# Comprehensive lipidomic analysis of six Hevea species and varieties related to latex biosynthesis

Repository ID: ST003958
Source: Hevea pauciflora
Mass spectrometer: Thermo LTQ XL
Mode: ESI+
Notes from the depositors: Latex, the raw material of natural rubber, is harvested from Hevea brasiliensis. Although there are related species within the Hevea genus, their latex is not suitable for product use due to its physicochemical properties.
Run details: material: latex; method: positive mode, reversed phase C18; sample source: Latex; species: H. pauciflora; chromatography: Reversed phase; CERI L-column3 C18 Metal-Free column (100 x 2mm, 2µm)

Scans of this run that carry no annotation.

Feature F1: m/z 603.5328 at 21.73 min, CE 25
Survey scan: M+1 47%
over 50%: [603.533]
up to 5%: [101.886, 109.101, 109.888, 121.099, 123.116, 147.116, 158.861, 258.080, 261.946, 263.236, 267.846, 341.305, 397.121, 406.698, 562.449]

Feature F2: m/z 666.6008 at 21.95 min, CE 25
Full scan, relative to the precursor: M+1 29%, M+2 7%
over 50%: [121.165, 496.273, 520.093, 522.814, 552.308, 582.409, 589.115, 645.462, 664.458]
20 to 50%: [139.822]

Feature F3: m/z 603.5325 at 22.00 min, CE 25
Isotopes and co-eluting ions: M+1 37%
over 50%: [603.533]
5 to 20%: [103.076, 126.159, 128.169, 249.813, 306.304, 342.154, 400.655, 422.748, 505.189]

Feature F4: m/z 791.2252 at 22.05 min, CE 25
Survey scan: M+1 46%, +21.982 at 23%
over 50%: [121.028, 213.054, 791.224]
20 to 50%: [697.182, 789.221]
5 to 20%: [183.069, 198.130, 201.999, 216.958, 517.899, 623.534, 696.502, 780.197]

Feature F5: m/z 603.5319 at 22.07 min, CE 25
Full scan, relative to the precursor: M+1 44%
over 50%: [603.533]
5 to 20%: [232.191, 234.145, 524.324, 553.923]

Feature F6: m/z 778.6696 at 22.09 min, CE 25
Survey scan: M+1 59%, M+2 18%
over 50%: [113.048, 125.836, 142.883, 230.861, 262.767, 293.787, 363.049, 367.799, 432.307, 464.740, 489.865, 494.576, 527.238, 530.042, 673.011]

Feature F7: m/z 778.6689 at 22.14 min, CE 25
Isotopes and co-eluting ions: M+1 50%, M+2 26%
over 50%: [132.823, 176.052, 231.962, 300.361, 323.674, 325.817, 420.151, 456.800, 497.956, 680.914]

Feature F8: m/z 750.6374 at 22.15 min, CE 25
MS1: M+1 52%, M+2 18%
over 50%: [119.098, 119.104, 131.876, 162.907, 291.683, 337.684, 409.677, 429.872, 547.134]

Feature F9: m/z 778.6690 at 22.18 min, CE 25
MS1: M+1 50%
over 50%: [112.085, 117.988, 147.100, 213.061, 329.186, 408.820, 447.151, 454.171, 645.385, 685.036, 733.568]

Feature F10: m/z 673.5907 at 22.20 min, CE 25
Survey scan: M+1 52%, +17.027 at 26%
over 50%: [673.589]
5 to 20%: [108.067, 164.145, 293.721, 654.026]

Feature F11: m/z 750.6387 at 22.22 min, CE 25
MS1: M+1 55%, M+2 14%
over 50%: [100.107, 130.858, 142.919, 147.900, 179.171, 188.864, 238.220, 322.273, 373.672, 573.216, 706.932]

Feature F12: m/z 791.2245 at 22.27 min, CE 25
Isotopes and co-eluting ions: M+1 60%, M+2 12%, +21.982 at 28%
over 50%: [121.028, 791.223]
20 to 50%: [213.054, 789.211]
5 to 20%: [117.101, 174.042, 177.127, 221.223, 308.020, 331.275, 390.066, 405.191, 558.727, 697.183, 779.253]

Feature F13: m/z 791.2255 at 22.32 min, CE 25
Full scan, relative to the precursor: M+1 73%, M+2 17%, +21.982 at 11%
over 50%: [121.028, 791.225]
20 to 50%: [213.054, 789.214]
5 to 20%: [138.967, 297.104, 647.173, 697.191, 710.072, 717.623, 737.102, 789.616]

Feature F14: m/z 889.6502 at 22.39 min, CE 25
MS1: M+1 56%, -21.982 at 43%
over 50%: [889.649]
up to 5%: [148.054, 159.133, 273.983, 363.207, 363.233, 371.135, 594.009, 609.988, 730.861, 832.596, 837.941, 861.012, 887.629]

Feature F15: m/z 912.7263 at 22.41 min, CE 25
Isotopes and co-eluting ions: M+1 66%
over 50%: [397.381]
20 to 50%: [453.280, 867.667]
5 to 20%: [453.127, 453.714, 461.328, 496.152, 695.632, 801.234]

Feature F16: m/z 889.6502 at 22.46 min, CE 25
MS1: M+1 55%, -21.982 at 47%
over 50%: [889.650]
up to 5%: [106.108, 107.869, 168.152, 235.747, 286.776, 345.933, 374.286, 429.056, 493.270, 862.720, 887.657]

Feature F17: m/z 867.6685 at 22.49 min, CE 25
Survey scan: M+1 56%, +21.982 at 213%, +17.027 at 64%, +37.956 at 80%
over 50%: [397.381, 867.667]
20 to 50%: [453.284]
5 to 20%: [147.115, 161.132, 165.077, 243.208, 322.392, 337.236, 350.317, 406.968, 435.273, 473.675, 491.469, 563.834, 664.825, 849.665]

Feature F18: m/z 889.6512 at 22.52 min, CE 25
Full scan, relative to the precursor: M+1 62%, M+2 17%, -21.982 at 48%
over 50%: [889.650]
up to 5%: [104.047, 127.964, 142.166, 204.161, 361.196, 428.976, 557.858, 628.600, 703.909, 798.578, 801.676, 837.595]

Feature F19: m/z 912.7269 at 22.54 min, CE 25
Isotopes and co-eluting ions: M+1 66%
over 50%: [397.381]
20 to 50%: [453.282]
5 to 20%: [100.087, 121.921, 132.867, 180.203, 288.167, 328.112, 335.976, 363.896, 471.199, 768.056, 867.662, 880.549, 908.780]

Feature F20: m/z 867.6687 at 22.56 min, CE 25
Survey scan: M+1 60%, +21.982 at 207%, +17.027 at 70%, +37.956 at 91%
over 50%: [397.380, 867.664]
20 to 50%: [453.280, 849.655]
5 to 20%: [185.788, 187.150, 222.950, 248.208, 356.072, 369.721, 415.938, 460.090, 473.712, 725.017, 775.356, 778.346]

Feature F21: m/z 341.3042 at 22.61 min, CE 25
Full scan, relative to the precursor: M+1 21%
over 50%: [341.305]
up to 5%: [104.968, 122.905, 171.216, 180.113, 213.792, 299.062, 305.056, 336.798]

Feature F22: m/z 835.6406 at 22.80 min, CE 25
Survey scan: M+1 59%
over 50%: [835.637]
up to 5%: [134.869, 242.768, 288.181, 298.929, 374.277, 379.687, 397.944, 415.055, 588.858, 590.159, 833.508]

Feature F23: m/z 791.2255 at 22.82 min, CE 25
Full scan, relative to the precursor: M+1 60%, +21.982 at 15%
over 50%: [121.028, 213.054, 791.223]
20 to 50%: [789.209]
5 to 20%: [105.898, 105.901, 123.086, 327.213, 631.540, 697.181, 725.849, 789.610]

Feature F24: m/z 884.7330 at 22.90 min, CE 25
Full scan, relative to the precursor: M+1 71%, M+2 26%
over 50%: [121.028, 213.054]
20 to 50%: [214.062, 378.737, 789.262]
5 to 20%: [106.999, 156.183]

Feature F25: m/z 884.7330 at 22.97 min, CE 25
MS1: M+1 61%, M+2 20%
over 50%: [121.028, 213.054]
20 to 50%: [137.131, 147.953, 213.118, 316.107, 417.996, 609.267, 654.656, 698.151, 703.395]
5 to 20%: [796.666]

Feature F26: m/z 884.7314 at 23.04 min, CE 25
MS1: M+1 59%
over 50%: [121.028, 213.054]
20 to 50%: [674.479]
5 to 20%: [126.980, 144.158, 233.950, 279.072, 279.085, 303.935, 329.265, 420.008, 683.622, 706.306]

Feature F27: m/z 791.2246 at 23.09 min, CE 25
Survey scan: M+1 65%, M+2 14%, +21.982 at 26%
over 50%: [121.028, 213.053, 791.222]
20 to 50%: [789.206]
5 to 20%: [144.993, 206.867, 234.026, 407.041, 409.102, 449.669, 586.833, 642.687, 697.179]

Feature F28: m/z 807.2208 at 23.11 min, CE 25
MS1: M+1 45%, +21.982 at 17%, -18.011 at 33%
over 50%: [213.053, 789.208]
5 to 20%: [105.862, 121.942, 152.847, 171.211, 221.266, 341.747, 363.738, 415.116, 514.655, 606.817, 686.043]

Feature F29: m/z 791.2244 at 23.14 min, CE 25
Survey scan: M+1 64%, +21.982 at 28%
over 50%: [121.028, 791.225]
20 to 50%: [213.054, 789.202]
5 to 20%: [119.865, 119.975, 174.016, 181.813, 360.665, 489.418, 657.670, 697.188, 699.572, 740.900, 789.615]

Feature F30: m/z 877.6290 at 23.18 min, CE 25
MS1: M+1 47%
over 50%: [178.218, 179.080, 256.275, 381.788, 453.538, 555.830, 564.537, 567.843, 875.631]

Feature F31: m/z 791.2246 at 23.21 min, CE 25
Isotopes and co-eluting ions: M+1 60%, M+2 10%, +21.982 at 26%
over 50%: [121.028, 213.054, 791.225]
20 to 50%: [697.176, 789.203]
5 to 20%: [110.848, 154.953, 159.112, 465.964, 466.000, 490.420, 510.298, 624.566]

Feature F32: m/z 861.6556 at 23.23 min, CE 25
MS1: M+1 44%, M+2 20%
over 50%: [861.654]
up to 5%: [129.865, 175.840, 182.978, 265.093, 272.973, 399.218, 402.431, 426.882, 511.816, 571.270, 575.253, 609.563, 620.387, 638.530, 706.982, 754.588, 859.418]

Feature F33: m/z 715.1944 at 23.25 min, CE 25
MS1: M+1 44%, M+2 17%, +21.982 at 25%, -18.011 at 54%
over 50%: [121.028, 697.183]
5 to 20%: [108.864, 163.035, 170.089, 171.191, 182.182, 198.984, 337.974, 445.065, 536.167, 630.750]

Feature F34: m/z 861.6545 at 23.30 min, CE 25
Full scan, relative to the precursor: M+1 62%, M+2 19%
over 50%: [861.654]
up to 5%: [114.155, 164.064, 170.915, 202.811, 270.317, 372.206]

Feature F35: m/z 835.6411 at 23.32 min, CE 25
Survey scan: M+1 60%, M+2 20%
over 50%: [835.636]
5 to 20%: [364.092, 396.289, 461.680, 637.117, 648.042, 744.244]
up to 5%: [138.942, 197.014, 246.774, 249.032, 263.225]

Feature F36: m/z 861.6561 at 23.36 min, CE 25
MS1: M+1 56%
over 50%: [861.654]
20 to 50%: [647.470]
up to 5%: [141.101, 167.060, 185.178, 196.914, 226.883, 384.394, 618.136, 641.402, 672.076, 717.059, 723.507]

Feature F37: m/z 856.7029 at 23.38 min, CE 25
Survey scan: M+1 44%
over 50%: [647.471]
20 to 50%: [124.907, 136.093, 185.059, 296.176, 367.938, 409.037, 468.698, 686.285]
5 to 20%: [187.808, 748.126]

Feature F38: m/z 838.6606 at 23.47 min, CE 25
over 50%: [838.659]
5 to 20%: [647.474]
up to 5%: [157.203, 188.054, 238.872, 304.908, 416.207, 444.144, 803.873, 834.601]

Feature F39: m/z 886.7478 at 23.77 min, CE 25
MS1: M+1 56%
over 50%: [647.471]
20 to 50%: [213.053]
5 to 20%: [100.925, 108.895, 121.027, 145.879, 250.081, 275.235, 283.198, 297.131, 343.363, 393.447, 397.388, 506.847, 618.946, 697.761, 756.346, 884.265]

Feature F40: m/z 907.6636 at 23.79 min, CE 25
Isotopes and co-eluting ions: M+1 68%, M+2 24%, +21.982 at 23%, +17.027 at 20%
over 50%: [263.200, 291.231]
20 to 50%: [627.459, 907.662]
5 to 20%: [280.351, 319.224, 347.256, 369.661, 599.425, 647.469, 759.235, 849.421, 905.241]
up to 5%: [101.951, 370.867, 374.722, 555.636]

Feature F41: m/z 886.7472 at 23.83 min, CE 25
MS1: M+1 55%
over 50%: [213.054, 884.257]
20 to 50%: [119.912, 121.028, 148.864, 170.854, 202.973, 243.918, 285.284, 291.761, 539.066, 595.862, 867.176, 874.230]

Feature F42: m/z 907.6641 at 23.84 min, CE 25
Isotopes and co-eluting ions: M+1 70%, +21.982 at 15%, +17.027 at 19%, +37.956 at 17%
over 50%: [263.200, 291.231, 627.458]
20 to 50%: [599.428]
5 to 20%: [221.005, 244.931, 314.337, 319.226, 363.410, 544.326, 575.441, 647.479, 840.178, 888.099]

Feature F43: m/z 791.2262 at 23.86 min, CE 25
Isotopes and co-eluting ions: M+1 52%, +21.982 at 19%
over 50%: [121.028, 213.054, 791.222]
20 to 50%: [789.207]
5 to 20%: [172.152, 197.059, 214.056, 409.109, 587.909, 697.183]

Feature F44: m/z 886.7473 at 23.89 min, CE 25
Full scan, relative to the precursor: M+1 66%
over 50%: [121.028, 213.054, 470.338, 767.688, 884.251]
20 to 50%: [135.909, 135.915, 144.063, 151.050, 160.806, 439.463, 447.322, 590.954, 625.262, 632.325, 718.488, 850.384]

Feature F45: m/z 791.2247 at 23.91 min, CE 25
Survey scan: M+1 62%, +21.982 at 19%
over 50%: [121.028, 791.224]
20 to 50%: [213.054, 789.210]
5 to 20%: [142.838, 409.104, 471.193, 491.573, 497.033, 502.881, 536.610, 596.216, 619.762, 647.473, 772.847]

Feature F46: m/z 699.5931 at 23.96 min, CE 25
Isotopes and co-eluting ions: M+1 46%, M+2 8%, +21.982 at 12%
over 50%: [699.593]
20 to 50%: [105.000, 121.028, 429.303]
5 to 20%: [147.047, 165.058, 216.747, 264.992, 357.281, 586.906, 627.787, 697.181]
up to 5%: [227.029, 249.838, 446.257, 500.558, 573.811, 611.264]

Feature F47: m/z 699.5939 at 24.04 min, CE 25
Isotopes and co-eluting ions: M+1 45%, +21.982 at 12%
over 50%: [121.028, 699.591]
20 to 50%: [105.000, 147.047, 429.302, 697.183]
5 to 20%: [165.057, 165.994, 224.997, 288.044, 322.901, 379.013, 433.900, 446.652, 466.184, 466.227, 484.355]

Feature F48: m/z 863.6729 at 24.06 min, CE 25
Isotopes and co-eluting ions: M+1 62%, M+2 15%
over 50%: [863.669]
5 to 20%: [102.131, 128.002, 300.859]

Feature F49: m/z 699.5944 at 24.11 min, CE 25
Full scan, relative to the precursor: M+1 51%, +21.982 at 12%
over 50%: [121.028, 699.590]
20 to 50%: [105.000, 429.303, 697.179]
5 to 20%: [111.143, 117.091, 125.873, 184.058, 207.756, 264.951, 357.282, 374.123, 412.995, 424.683, 499.132, 520.940, 613.169]

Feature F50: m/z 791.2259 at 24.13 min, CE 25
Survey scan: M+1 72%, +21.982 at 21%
over 50%: [121.027, 213.054, 791.222]
20 to 50%: [789.212]
5 to 20%: [106.000, 135.992, 225.802, 233.292, 292.134, 346.211, 358.676, 697.176, 773.218, 781.027]

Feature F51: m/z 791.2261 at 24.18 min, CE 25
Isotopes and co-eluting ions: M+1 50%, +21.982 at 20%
over 50%: [121.028, 213.054, 791.226]
20 to 50%: [697.179, 789.214]
5 to 20%: [103.942, 152.056, 226.853, 290.322, 366.858, 462.749, 473.434, 556.085, 681.124]

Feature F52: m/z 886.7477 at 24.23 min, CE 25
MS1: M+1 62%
over 50%: [121.028, 213.054, 884.246]
20 to 50%: [129.005, 167.156, 178.871, 181.836, 189.037, 312.982, 647.452, 664.022, 764.418, 777.788, 811.574, 819.678, 852.027]

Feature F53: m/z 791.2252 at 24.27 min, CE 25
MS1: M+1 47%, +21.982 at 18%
over 50%: [121.028, 213.054, 791.223]
20 to 50%: [789.207]
5 to 20%: [135.152, 223.163, 232.271, 268.144, 345.780, 355.973, 355.986, 395.086, 631.839, 687.790, 697.187]

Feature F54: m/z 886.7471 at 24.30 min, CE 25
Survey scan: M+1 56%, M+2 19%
over 50%: [121.028, 884.254]
20 to 50%: [124.070, 213.053, 214.056, 376.111, 561.092, 574.003, 652.252, 798.933, 820.135]

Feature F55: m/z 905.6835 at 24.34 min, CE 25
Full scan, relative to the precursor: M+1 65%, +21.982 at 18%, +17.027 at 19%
over 50%: [263.200, 291.231]
20 to 50%: [597.451, 625.476, 905.680]
5 to 20%: [219.777, 220.869, 337.207, 347.258, 347.663, 627.452, 777.256]

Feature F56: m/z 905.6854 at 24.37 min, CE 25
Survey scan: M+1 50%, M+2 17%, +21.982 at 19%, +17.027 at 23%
over 50%: [263.199, 291.230]
20 to 50%: [347.256, 597.448, 625.481, 627.454, 905.680]
5 to 20%: [174.870, 267.714, 291.838, 319.226, 429.019, 509.443, 562.641, 657.352, 686.883, 760.497]

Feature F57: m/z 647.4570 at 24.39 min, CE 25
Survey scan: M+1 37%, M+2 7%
over 50%: [647.457]
up to 5%: [111.990, 360.247, 366.828, 413.335, 446.382, 567.112]

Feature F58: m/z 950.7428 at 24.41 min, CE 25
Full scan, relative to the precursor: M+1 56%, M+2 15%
over 50%: [188.075, 192.982, 210.234, 248.064, 263.202, 338.152, 482.385, 527.177, 580.394, 626.975, 750.771, 770.469, 775.221, 905.678]

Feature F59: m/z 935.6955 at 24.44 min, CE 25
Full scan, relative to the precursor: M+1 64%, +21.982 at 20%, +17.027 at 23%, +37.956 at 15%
over 50%: [291.231]
20 to 50%: [263.200, 627.459, 935.693]
5 to 20%: [319.225, 347.257, 655.490]
up to 5%: [165.126, 235.168, 329.246]

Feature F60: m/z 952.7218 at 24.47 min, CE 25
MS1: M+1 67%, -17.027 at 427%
over 50%: [291.231, 935.692]
20 to 50%: [263.200, 627.457, 865.683]
5 to 20%: [319.225, 347.257, 655.485, 866.687]
up to 5%: [147.104, 205.072, 208.980, 314.696, 329.246, 411.254, 641.585, 767.923, 820.785]

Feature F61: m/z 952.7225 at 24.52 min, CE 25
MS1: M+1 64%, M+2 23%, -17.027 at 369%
over 50%: [291.231, 935.694]
20 to 50%: [263.200, 627.459, 655.491]
5 to 20%: [319.225, 347.257, 865.687, 866.687]
up to 5%: [176.040, 287.839, 365.263, 416.756, 419.073, 444.503, 766.172, 867.669, 908.482]

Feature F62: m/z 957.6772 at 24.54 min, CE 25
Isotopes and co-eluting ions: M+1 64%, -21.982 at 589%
over 50%: [957.676]
5 to 20%: [649.441]
up to 5%: [263.199, 291.231, 331.223, 347.257, 627.461, 677.472, 938.691]

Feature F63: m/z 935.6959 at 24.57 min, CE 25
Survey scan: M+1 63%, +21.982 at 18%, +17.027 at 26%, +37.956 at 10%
over 50%: [291.231]
20 to 50%: [263.200, 627.459, 935.693]
5 to 20%: [319.225, 347.257, 655.490]
up to 5%: [165.127, 235.168, 329.246]

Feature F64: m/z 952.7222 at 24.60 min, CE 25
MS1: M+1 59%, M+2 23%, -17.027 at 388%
over 50%: [291.231, 935.693]
20 to 50%: [263.199, 627.459, 655.488]
5 to 20%: [347.256, 865.685, 866.683]
up to 5%: [103.098, 177.987, 292.314, 319.226, 433.405, 446.321, 477.372, 570.121, 921.145]

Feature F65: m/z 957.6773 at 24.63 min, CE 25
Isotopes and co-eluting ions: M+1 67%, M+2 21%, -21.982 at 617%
over 50%: [957.677]
5 to 20%: [649.441]
up to 5%: [263.201, 291.231, 331.225, 347.258, 627.460, 655.490, 677.472, 938.700]

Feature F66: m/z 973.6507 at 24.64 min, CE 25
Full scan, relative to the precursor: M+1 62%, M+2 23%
over 50%: [973.650]
up to 5%: [109.848, 136.047, 150.967, 240.283, 396.791, 418.756, 428.793, 443.100, 449.016, 481.914, 486.903]

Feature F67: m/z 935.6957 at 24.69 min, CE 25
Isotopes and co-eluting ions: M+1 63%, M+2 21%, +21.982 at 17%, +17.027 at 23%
over 50%: [291.231]
20 to 50%: [263.200, 627.459, 935.694]
5 to 20%: [319.226, 347.257, 655.490]
up to 5%: [165.126, 235.169, 329.246]

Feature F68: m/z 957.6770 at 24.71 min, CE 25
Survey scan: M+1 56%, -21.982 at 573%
over 50%: [957.676]
5 to 20%: [649.442]
up to 5%: [247.218, 263.200, 291.232, 331.226, 347.257, 627.462, 650.447, 655.502, 677.472, 678.478]

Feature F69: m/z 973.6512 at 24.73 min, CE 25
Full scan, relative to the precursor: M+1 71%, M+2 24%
over 50%: [973.649]
5 to 20%: [971.696]
up to 5%: [102.972, 134.885, 150.174, 180.900, 219.867, 295.070, 435.778, 581.269, 872.360]

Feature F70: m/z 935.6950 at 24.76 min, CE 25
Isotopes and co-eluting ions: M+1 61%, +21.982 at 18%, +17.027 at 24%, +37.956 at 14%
over 50%: [291.231]
20 to 50%: [263.200, 627.460, 935.694]
5 to 20%: [319.226, 347.257, 655.491]
up to 5%: [165.127, 235.168, 329.247]

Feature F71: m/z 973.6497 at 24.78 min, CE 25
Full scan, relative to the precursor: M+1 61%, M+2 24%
over 50%: [973.648]
20 to 50%: [971.690]
up to 5%: [129.864, 215.887, 253.246, 266.930, 277.285, 315.210, 389.203, 495.226, 515.202, 538.457, 540.764, 595.368, 649.439, 693.444]

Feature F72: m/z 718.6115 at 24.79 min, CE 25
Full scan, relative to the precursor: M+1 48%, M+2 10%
over 50%: [108.061, 111.135, 228.989, 426.230, 518.522, 635.027, 699.185]
20 to 50%: [238.271, 445.811]

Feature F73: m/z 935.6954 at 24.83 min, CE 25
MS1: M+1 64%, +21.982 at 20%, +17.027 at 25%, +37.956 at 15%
over 50%: [291.231]
20 to 50%: [263.200, 627.459, 935.692]
5 to 20%: [319.226, 347.257, 655.490]
up to 5%: [165.127, 235.169, 329.246]

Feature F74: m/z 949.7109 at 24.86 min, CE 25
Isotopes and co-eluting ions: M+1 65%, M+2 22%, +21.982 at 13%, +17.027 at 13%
over 50%: [291.231, 949.709]
20 to 50%: [277.215, 641.474]
5 to 20%: [263.199, 292.234, 305.246, 333.240, 347.257, 655.490]
up to 5%: [165.126, 642.472, 669.507]
